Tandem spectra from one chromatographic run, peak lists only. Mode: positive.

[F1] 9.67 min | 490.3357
m/z	intensity (%)
488.8353	20
460.2867	21
390.2889	18
336.2503	28
290.2057	18
288.9214	24
277.1956	28
276.1924	100
180.0705	18
150.0906	21

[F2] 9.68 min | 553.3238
m/z	intensity (%)
551.3511	67
550.6279	100
534.2917	43
521.3823	59
509.8430	44
467.8048	45
435.2122	45
241.7305	45
226.9562	77
173.1534	50

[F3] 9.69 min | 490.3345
m/z	intensity (%)
474.6682	52
473.2777	80
427.2007	65
352.9221	50
336.2483	47
277.1973	55
276.1928	100
262.1764	91
165.0935	50
146.9094	46

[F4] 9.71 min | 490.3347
m/z	intensity (%)
488.3336	14
381.0597	12
376.3286	12
336.2535	14
278.2022	16
276.1923	100
262.1761	37
221.1743	15
207.1622	12
177.1139	12

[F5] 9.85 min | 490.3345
m/z	intensity (%)
488.3283	24
425.2540	11
374.2978	12
346.2705	15
336.2481	36
322.2305	12
276.1898	15
263.1817	13
262.1775	100
221.1713	11

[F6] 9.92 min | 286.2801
m/z	intensity (%)
284.3349	17
284.2940	100
284.2359	12
268.3040	13
252.8638	10
245.1557	9
240.0545	9
220.9335	15
190.8660	9
136.1114	8

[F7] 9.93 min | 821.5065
m/z	intensity (%)
684.8006	31
528.8347	32
496.5797	31
494.5620	38
353.1814	32
279.2086	35
226.9510	100
213.0319	29
158.9653	35
77.0854	35

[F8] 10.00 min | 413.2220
m/z	intensity (%)
411.4732	100
410.4698	98
371.1607	83
338.3376	47
301.1392	90
249.1592	43
185.0688	38
173.0726	39
166.0924	39
150.0958	39

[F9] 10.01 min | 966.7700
m/z	intensity (%)
497.3026	5
496.5714	6
496.3020	25
495.5658	12
495.2972	100
494.5630	45

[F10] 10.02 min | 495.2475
m/z	intensity (%)
493.5523	20
492.5477	23
362.9208	29
361.3284	25
360.3222	55
270.3149	26
243.2775	20
242.2829	31
226.9525	100
158.9641	52

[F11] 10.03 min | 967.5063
m/z	intensity (%)
952.6817	5
556.8518	5
498.3191	7
497.3056	10
496.3026	42
495.5699	44
495.2978	99
494.5647	100
429.1785	5
226.9547	18

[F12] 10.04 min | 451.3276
m/z	intensity (%)
449.3525	20
448.3414	28
413.2617	100
381.2860	18
328.9361	29
319.2326	18
289.2349	25
273.9142	19
259.0201	18
110.1013	23

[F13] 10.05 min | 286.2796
m/z	intensity (%)
284.2939	100
263.8911	23
260.0812	20
242.0687	25
238.8751	21
233.9009	26
192.8724	24
175.8587	28
171.0163	21
124.8719	24

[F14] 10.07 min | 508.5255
m/z	intensity (%)
506.7047	98
464.1641	83
430.7547	82
381.8029	82
336.3282	73
306.9004	87
288.9298	77
270.3080	92
197.1179	100
190.8687	93

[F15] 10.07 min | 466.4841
m/z	intensity (%)
449.5092	100
424.5168	87
383.1656	87
373.2089	75
329.2971	100
260.9708	87
242.9021	75
217.0233	74
181.1007	91
129.0508	81

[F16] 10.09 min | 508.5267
m/z	intensity (%)
506.5612	100
506.2839	67
505.4873	58
387.3439	54
371.1583	71
369.8034	57
360.3210	72
254.1342	63
220.9276	61
156.1428	66

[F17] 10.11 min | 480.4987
m/z	intensity (%)
477.3482	62
445.7748	51
426.1457	55
418.3405	54
394.2981	58
302.8423	49
256.3062	100
242.9082	54
242.2760	60
225.0634	53

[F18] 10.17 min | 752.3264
m/z	intensity (%)
750.5026	20
713.3810	18
712.3839	24
711.3815	82
710.3832	41
709.3776	100
494.5625	22
415.2674	19
414.2748	16
413.2668	57

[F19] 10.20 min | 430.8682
m/z	intensity (%)
429.3154	19
362.9255	10
361.3312	7
360.3203	9
320.8665	6
311.2977	6
261.1374	6
252.8893	6
226.9510	100
158.9637	21

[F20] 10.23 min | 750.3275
m/z	intensity (%)
747.8531	12
746.8430	10
713.3881	10
712.3787	20
711.3806	58
710.3828	68
709.3774	100
414.2697	14
413.2663	12
226.9525	10

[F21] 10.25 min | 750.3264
m/z	intensity (%)
747.8470	8
746.8442	7
713.3766	8
712.3858	16
711.3791	57
710.3798	52
709.3765	100
686.7161	6
413.2654	7
226.9473	6

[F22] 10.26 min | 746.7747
m/z	intensity (%)
711.3751	19
710.3782	48
709.4633	8
709.3768	100
693.3436	18
653.3002	8
413.2649	11
270.9765	9
226.9527	17
158.9646	8

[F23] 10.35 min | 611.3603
m/z	intensity (%)
609.4491	99
609.0936	63
608.9413	84
491.2323	59
472.9092	59
296.0452	62
277.1816	100
226.9509	93
200.9548	59
132.9929	66

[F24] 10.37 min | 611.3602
m/z	intensity (%)
609.4483	56
608.7431	57
576.4011	100
544.4434	48
474.9624	55
404.9202	48
336.9314	76
277.1728	67
238.9139	48
123.0910	50

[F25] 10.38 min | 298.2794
m/z	intensity (%)
263.7573	100
258.2795	63
252.8767	72
226.9409	72
206.0863	70
203.0299	63
184.8865	68
102.0926	88

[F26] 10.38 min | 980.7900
m/z	intensity (%)
554.2650	7
496.5710	7
495.5669	25
494.5656	100
430.9175	11
390.1469	6
306.8944	8
285.1398	5
284.2535	6
226.9538	7

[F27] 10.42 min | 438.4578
m/z	intensity (%)
436.2307	43
398.1699	44
371.1582	100
370.1956	43
345.1006	47
340.3589	50
324.0950	45
243.2887	48
174.0051	48
135.0033	42

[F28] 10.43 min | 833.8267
m/z	intensity (%)
566.8931	4
498.8884	4
496.5692	7
495.5673	46
494.5630	100
492.3993	8
270.2450	5
226.9504	18

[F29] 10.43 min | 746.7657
m/z	intensity (%)
711.3770	20
710.3821	33
709.3787	100
693.3577	5
494.5604	4
226.9485	10

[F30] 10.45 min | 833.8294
m/z	intensity (%)
702.8588	9
566.8865	12
496.5738	8
495.5665	38
494.5629	100
493.4067	17
430.9101	10
270.2401	10
226.9521	32
158.9637	16

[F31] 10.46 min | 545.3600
m/z	intensity (%)
543.3919	70
509.3200	34
419.2711	100
401.1458	40
293.1324	46
263.1375	34
258.0944	37
226.9522	42
224.0846	45
139.0726	34

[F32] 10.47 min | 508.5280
m/z	intensity (%)
471.7853	69
469.3638	60
414.0120	67
373.2305	63
371.1556	88
346.8145	62
284.3041	100
270.3190	66
155.0674	73
113.1194	67

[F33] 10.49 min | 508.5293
m/z	intensity (%)
506.5650	100
441.2896	56
439.1461	55
371.1617	48
306.8952	44
263.1246	40
256.2979	45
226.9472	48
192.9103	44
176.9495	40

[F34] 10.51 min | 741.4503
m/z	intensity (%)
657.4973	56
656.4919	100
655.4857	96
504.4206	52
447.3203	49
432.9193	52
403.0606	49
362.9212	51
316.2694	50
224.9610	48

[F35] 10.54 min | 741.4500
m/z	intensity (%)
739.4612	34
656.4913	36
655.4902	100
608.8732	23
581.2823	23
569.4489	24
323.2211	20
255.2057	22
226.9513	57
174.9379	23

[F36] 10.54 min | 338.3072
m/z	intensity (%)
321.3168	83
303.3033	100
279.2733	40
240.2348	51
163.1557	49
156.1393	40
142.1204	40
139.1473	47
112.1182	39
111.0794	41

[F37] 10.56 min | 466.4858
m/z	intensity (%)
464.3067	100
429.2993	65
421.1466	51
380.8717	65
340.1536	60
329.1648	58
270.2430	80
267.1478	66
227.9548	52
214.2577	59

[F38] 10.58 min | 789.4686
m/z	intensity (%)
786.0380	63
709.3798	100
548.3339	68
547.3199	81
382.8276	55
359.2123	57
294.9391	53
227.9527	53
226.9506	73
158.9640	55

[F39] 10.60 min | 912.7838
m/z	intensity (%)
909.6476	14
846.9390	10
663.1374	11
522.5855	11
509.6664	11
495.5692	27
494.5651	100
438.5023	17
226.9521	11
158.9679	15

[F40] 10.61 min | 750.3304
m/z	intensity (%)
713.3803	4
712.3837	20
711.3790	59
710.3839	40
709.3793	100
693.3486	5

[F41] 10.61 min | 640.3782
m/z	intensity (%)
608.3751	72
587.3966	71
529.3171	71
501.3462	74
446.3192	71
362.9305	71
276.8748	69
272.1962	86
234.8989	75
226.9502	100

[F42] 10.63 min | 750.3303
m/z	intensity (%)
712.3823	20
711.3800	56
710.3832	43
709.3812	100
693.3491	6

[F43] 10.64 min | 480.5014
m/z	intensity (%)
478.4774	38
453.4900	38
442.3056	100
441.2961	92
434.3531	35
310.3106	36
291.1181	35
270.3124	37
254.2822	38
242.2503	39

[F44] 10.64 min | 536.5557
m/z	intensity (%)
534.5949	100
534.5536	62
533.8315	49
533.4914	49
533.3168	51
442.3433	47
441.2936	75
226.9831	51
200.9544	53
155.0699	56

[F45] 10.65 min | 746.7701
m/z	intensity (%)
711.3824	12
710.3832	28
709.3805	100
693.3505	5

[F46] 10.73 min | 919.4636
m/z	intensity (%)
578.2855	52
563.2607	42
521.2211	53
519.2673	39
518.2245	41
506.2613	58
498.9063	41
494.5616	65
491.2375	42
226.9494	100

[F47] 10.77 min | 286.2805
m/z	intensity (%)
284.2962	100
282.9000	34
271.3143	30
246.1962	36
222.9095	36
216.9236	41
190.0111	29
170.1294	36
158.1325	28
101.0599	31

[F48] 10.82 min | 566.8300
m/z	intensity (%)
564.4712	14
563.4689	20
532.3516	10
430.9163	44
363.9333	10
362.9277	36
324.1988	11
294.9357	22
226.9514	100
158.9620	43

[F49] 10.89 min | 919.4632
m/z	intensity (%)
651.0828	58
622.0969	68
604.0836	92
578.1179	95
563.0965	89
535.0771	92
506.1146	78
491.0938	94
476.1172	58
226.8824	100

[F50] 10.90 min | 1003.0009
m/z	intensity (%)
1000.3359	8
522.4414	9
496.4268	8
495.4177	26
494.4169	100
456.6895	8
362.8180	10
331.0129	9
226.8826	22
158.9158	20

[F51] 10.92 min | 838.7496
m/z	intensity (%)
837.0466	23
702.4472	30
634.5055	20
568.5415	12
566.5482	23
430.6557	27
362.7044	25
226.8154	100
180.2161	11
158.8685	13

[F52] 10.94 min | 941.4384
m/z	intensity (%)
939.0538	40
585.8979	45
557.8769	58
539.8959	40
522.2843	59
498.9489	32
498.9131	61
438.2412	67
430.6554	42
226.8144	100

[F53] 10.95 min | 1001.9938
m/z	intensity (%)
999.0438	8
770.3785	7
523.2729	12
496.2758	14
495.2725	33
494.2669	100
362.7094	8
320.6740	8
234.9901	8
226.8156	29

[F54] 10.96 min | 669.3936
m/z	intensity (%)
667.2114	42
666.6503	24
666.3935	24
647.9014	28
430.7896	34
363.8396	31
362.8173	100
301.1333	29
226.8821	85
158.9149	37

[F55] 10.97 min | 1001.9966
m/z	intensity (%)
899.0004	7
702.6526	8
496.4217	15
495.4178	38
494.4936	7
494.4174	100
362.8177	13
305.8956	7
226.8828	29
134.9679	7

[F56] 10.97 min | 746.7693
m/z	intensity (%)
711.1652	11
710.1696	25
709.1678	100
693.1362	5

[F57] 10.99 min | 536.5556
m/z	intensity (%)
534.8276	79
534.5656	90
533.8422	60
533.3209	62
532.5890	60
441.3166	100
436.4852	68
402.3880	62
280.3070	66
265.9608	57

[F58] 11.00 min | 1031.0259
m/z	intensity (%)
1026.7412	10
748.5301	10
701.3958	10
523.5982	39
522.5978	100
498.9326	10
494.5701	21
430.9119	15
362.9190	14
226.9546	21

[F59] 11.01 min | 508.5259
m/z	intensity (%)
506.5617	71
505.7599	40
439.1497	44
371.1712	48
302.8634	36
284.3002	100
279.8507	42
257.2672	65
256.2984	89
256.2651	56

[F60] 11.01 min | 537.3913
m/z	intensity (%)
534.6005	100
503.4897	81
492.5442	70
284.2894	68
254.2802	70
251.0667	65
226.9811	70
226.9532	66
184.8933	69
178.9915	63

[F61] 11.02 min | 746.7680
m/z	intensity (%)
711.3801	12
710.3832	34
709.3804	100
693.3502	8

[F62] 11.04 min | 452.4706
m/z	intensity (%)
450.4784	80
449.2170	78
371.0491	73
337.7490	73
320.7683	73
319.0930	85
319.0540	78
262.8296	73
242.2157	100
216.8548	78

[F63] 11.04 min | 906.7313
m/z	intensity (%)
905.1516	28
904.1602	68
903.1542	67
770.6171	27
702.6545	20
634.6879	35
494.4190	21
430.7798	22
226.8840	100
158.9137	17

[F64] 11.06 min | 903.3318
m/z	intensity (%)
770.6190	19
702.6491	24
634.6851	28
566.7230	34
522.4360	25
498.7482	28
430.7852	39
362.8187	27
226.8822	100
158.9153	24

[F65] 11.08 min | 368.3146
m/z	intensity (%)
366.2631	17
327.2402	25
326.2446	49
308.2336	41
283.2298	44
282.2317	100
256.9368	17
252.8006	23
170.0984	16
137.0900	15

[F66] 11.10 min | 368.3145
m/z	intensity (%)
366.2573	5
327.2422	13
326.2424	61
309.2430	6
308.2345	15
298.2137	7
284.2326	6
283.2304	31
282.2296	100
184.8331	11

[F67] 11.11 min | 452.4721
m/z	intensity (%)
450.3022	74
413.1407	79
386.0890	79
385.1085	76
372.0835	83
264.1163	79
260.9408	74
216.8572	86
184.8412	88
64.0556	100

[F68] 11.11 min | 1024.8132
m/z	intensity (%)
790.1567	6
523.4307	6
522.4379	29
496.4181	10
495.4167	37
494.4138	100
492.4264	5
449.6860	4
430.7828	12
226.8833	16

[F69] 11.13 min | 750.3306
m/z	intensity (%)
747.8463	13
747.5704	7
746.8450	13
713.3776	7
712.3796	24
711.3788	49
710.3809	51
709.3766	100
694.3522	5
226.9506	5

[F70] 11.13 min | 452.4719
m/z	intensity (%)
433.4106	89
413.2608	79
385.1793	94
384.2024	100
383.0740	74
370.8225	77
352.8008	100
242.2847	73
226.9558	74
220.9552	79

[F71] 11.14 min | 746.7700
m/z	intensity (%)
711.3696	14
710.3796	35
709.3748	100
695.3558	5
694.3527	6
693.3511	11
521.3071	6
494.5631	8
226.9500	9
200.9516	5

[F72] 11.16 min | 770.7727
m/z	intensity (%)
701.1195	11
634.8719	11
566.8850	18
498.9026	28
430.9103	25
362.9274	16
294.9368	13
227.9527	12
226.9502	100
158.9645	52

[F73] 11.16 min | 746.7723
m/z	intensity (%)
744.8201	4
744.5172	4
711.3753	13
710.3783	38
709.3754	100
693.3439	10
494.5659	7
447.9072	5
226.9524	6
200.9536	5

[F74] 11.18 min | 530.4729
m/z	intensity (%)
528.3968	24
528.2628	13
392.9216	14
392.1963	12
294.8466	17
291.0974	13
256.8826	12
228.8812	13
226.8820	100
184.8307	12

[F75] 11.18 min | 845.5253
m/z	intensity (%)
843.3874	42
843.3318	53
842.3936	56
786.3448	43
673.2643	58
495.4129	45
362.8209	44
301.0819	45
279.0001	100
226.8804	99

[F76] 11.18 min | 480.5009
m/z	intensity (%)
477.2924	79
477.1751	87
443.1379	75
315.8480	81
263.0638	79
256.2268	96
256.1885	96
243.2086	100
228.1774	79
226.8794	79

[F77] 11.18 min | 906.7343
m/z	intensity (%)
770.6117	27
703.6583	13
702.6459	32
634.6843	56
566.7169	16
498.7527	13
494.4136	20
362.8164	32
226.8823	100
158.9152	13

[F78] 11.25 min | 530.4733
m/z	intensity (%)
528.5566	21
526.8652	16
524.8301	21
464.2167	19
403.3715	19
350.8680	18
333.2277	17
262.1758	17
262.1113	19
226.9511	100

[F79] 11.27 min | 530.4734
m/z	intensity (%)
528.5473	81
527.3315	20
510.4785	24
488.4722	20
362.9327	20
256.9628	25
238.2491	28
226.9525	100
219.1635	21
158.9718	23

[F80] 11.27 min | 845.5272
m/z	intensity (%)
843.5922	78
842.6588	48
786.5925	52
785.5875	54
674.4666	54
495.5736	42
494.5650	45
279.0875	75
226.9520	100
158.9669	56

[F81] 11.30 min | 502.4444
m/z	intensity (%)
500.5213	94
493.8523	45
439.1376	38
429.8843	38
419.3105	39
359.2093	42
271.2447	46
270.9758	40
226.9521	100
184.8922	78

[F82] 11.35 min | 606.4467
m/z	intensity (%)
604.5232	87
604.4738	86
603.4869	88
603.4481	87
603.3975	100
524.5989	54
404.9060	64
284.2978	68
235.1324	74
222.1698	59

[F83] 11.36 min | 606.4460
m/z	intensity (%)
604.4142	81
603.4123	97
574.4896	58
524.8207	53
520.5966	55
508.5463	70
430.9084	53
336.9248	81
265.9665	96
235.1258	100

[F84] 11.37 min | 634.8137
m/z	intensity (%)
632.8895	11
632.5178	17
579.3549	10
430.9644	14
430.9114	100
362.9273	91
294.9388	17
226.9509	66
158.9632	49
101.1136	10

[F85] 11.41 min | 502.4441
m/z	intensity (%)
500.5141	93
500.2679	38
499.3595	39
460.4462	37
405.0078	31
320.8627	38
252.8726	42
226.9506	100
158.9630	32
118.9008	32

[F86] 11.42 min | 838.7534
m/z	intensity (%)
836.7725	11
770.8413	10
702.8606	30
634.8754	15
566.8878	33
430.9133	16
362.9257	26
294.9373	11
226.9527	100
158.9655	18

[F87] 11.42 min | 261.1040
m/z	intensity (%)
259.2810	63
259.1322	100
259.0188	43
241.1424	51
180.9844	45
178.9897	49
150.9568	45
140.9156	62

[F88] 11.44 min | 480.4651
m/z	intensity (%)
478.5284	31
458.7640	16
340.3589	28
284.2934	28
257.3119	20
257.2630	24
256.2641	100
243.2875	27
228.2357	57
102.0928	27

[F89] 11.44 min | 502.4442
m/z	intensity (%)
500.5149	100
467.8005	22
464.1925	19
460.4494	30
368.3647	21
309.2847	20
300.9676	20
242.9292	19
226.9523	38
184.8879	23

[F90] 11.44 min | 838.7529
m/z	intensity (%)
770.8576	22
702.8638	13
634.8718	25
566.8931	34
498.9059	24
431.9144	11
430.9206	12
362.9255	24
226.9518	100
158.9647	27

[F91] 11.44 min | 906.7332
m/z	intensity (%)
904.5613	36
903.5620	85
885.5477	29
825.5388	26
634.8805	44
566.8940	30
430.9153	28
362.9282	26
226.9513	100
158.9642	32

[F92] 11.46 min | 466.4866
m/z	intensity (%)
464.5237	49
464.2868	46
463.2700	76
457.8398	52
434.1339	47
369.1710	50
314.3408	54
279.1944	49
265.9642	85
226.9483	100

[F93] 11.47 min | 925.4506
m/z	intensity (%)
923.7167	35
922.0115	30
907.5245	28
865.5046	28
523.5951	23
303.1082	23
269.0416	24
226.9505	100
226.8904	23
158.9691	39

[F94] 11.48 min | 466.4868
m/z	intensity (%)
464.5130	100
463.7731	56
463.4292	40
357.2560	33
302.1801	37
248.0163	37
242.9723	34
242.2787	33
226.2581	38
155.0153	31

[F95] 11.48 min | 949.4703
m/z	intensity (%)
594.2819	27
566.2810	34
565.2788	100
552.2604	30
551.2693	26
535.2657	35
508.2725	28
507.2775	29
467.5376	39
466.5311	32

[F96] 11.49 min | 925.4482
m/z	intensity (%)
923.7115	65
922.9910	64
922.0125	100
921.5620	64
894.5151	63
865.5234	61
362.9268	55
330.2205	53
226.9529	87
158.9618	100

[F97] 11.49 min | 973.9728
m/z	intensity (%)
770.8525	8
615.2634	7
576.2811	7
496.5687	9
495.5684	41
494.5647	100
430.9081	10
362.9243	16
226.9510	40
158.9635	7

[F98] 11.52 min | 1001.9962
m/z	intensity (%)
997.6516	8
524.5957	14
523.6004	55
522.5970	100
498.9073	9
495.5595	8
494.5648	22
430.9136	12
362.9295	12
226.9522	37

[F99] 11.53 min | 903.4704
m/z	intensity (%)
887.2946	17
886.2928	60
885.2872	100
853.2700	26
827.2950	12
826.2851	21
825.2809	50
770.6255	12
702.6547	14
226.8851	30

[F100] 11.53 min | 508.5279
m/z	intensity (%)
506.4122	76
503.7753	61
400.6800	63
371.0541	76
304.0959	64
284.2464	56
270.2363	100
257.1906	76
243.8655	57
243.0584	61

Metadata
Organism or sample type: Cyanobacteria
Acquired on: maXis
Preparation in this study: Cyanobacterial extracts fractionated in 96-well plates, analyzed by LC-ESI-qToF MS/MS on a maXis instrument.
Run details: method: LC-ESI-qToF MS/MS, maXis
Study: Cyanobacteria
